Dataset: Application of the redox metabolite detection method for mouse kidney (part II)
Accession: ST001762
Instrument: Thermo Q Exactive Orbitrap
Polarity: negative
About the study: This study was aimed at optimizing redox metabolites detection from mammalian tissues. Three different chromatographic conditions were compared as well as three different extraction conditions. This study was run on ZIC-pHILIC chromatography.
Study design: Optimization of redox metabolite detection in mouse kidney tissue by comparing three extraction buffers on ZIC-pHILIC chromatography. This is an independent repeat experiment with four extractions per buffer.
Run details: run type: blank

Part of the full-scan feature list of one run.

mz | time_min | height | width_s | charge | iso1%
168.949 | 9.50 | 3.5e4 | 7 | - | -
228.205 | 9.50 | 3.4e4 | 9 | - | -
293.891 | 9.50 | 2.9e4 | 7 | - | -
359.892 | 9.50 | 2.8e4 | 7 | - | -
158.976 | 9.50 | 2.7e4 | 16 | - | -
338.896 | 9.50 | 2.4e4 | 6 | - | -
370.869 | 9.52 | 4.8e4 | 9 | - | -
187.098 | 9.52 | 4.0e4 | 9 | - | -
113.024 | 9.52 | 3.5e4 | 28 | - | -
116.035 | 9.52 | 3.3e4 | 18 | - | -
354.880 | 9.52 | 2.7e4 | 4 | - | -
248.928 | 9.52 | 2.6e4 | 15 | - | -
256.902 | 9.52 | 2.6e4 | 6 | - | -
260.918 | 9.52 | 2.5e4 | 15 | - | -
227.129 | 9.52 | 2.5e4 | 13 | - | -
172.929 | 9.52 | 2.4e4 | 9 | - | -
272.883 | 9.55 | 3.8e4 | 6 | - | -
103.040 | 9.55 | 3.7e4 | 13 | - | -
169.123 | 9.55 | 3.2e4 | 24 | - | -
340.204 | 9.55 | 3.2e4 | 4 | - | -
266.151 | 9.55 | 2.9e4 | 12 | - | -
133.066 | 9.55 | 2.7e4 | 6 | - | -
150.002 | 9.57 | 3.4e4 | 6 | - | -
111.045 | 9.57 | 3.0e4 | 7 | - | -
500.814 | 9.57 | 2.8e4 | 6 | - | -
200.174 | 9.60 | 4.2e4 | 25 | - | -
137.024 | 9.60 | 3.7e4 | 9 | - | -
213.143 | 9.60 | 3.4e4 | 7 | - | -
321.895 | 9.60 | 3.4e4 | 22 | - | -
338.860 | 9.60 | 2.6e4 | 10 | - | -
187.061 | 9.62 | 4.8e4 | 6 | - | -
185.082 | 9.62 | 4.8e4 | 6 | - | -
122.025 | 9.62 | 3.9e4 | 10 | - | -
163.076 | 9.62 | 3.0e4 | 7 | - | -
322.862 | 9.62 | 2.9e4 | 13 | - | -
233.191 | 9.62 | 2.6e4 | 6 | - | -
411.090 | 9.62 | 2.5e4 | 4 | - | -
161.009 | 9.62 | 2.5e4 | 15 | - | -
141.092 | 9.64 | 4.6e4 | 51 | - | -
182.009 | 9.64 | 4.1e4 | 13 | - | -
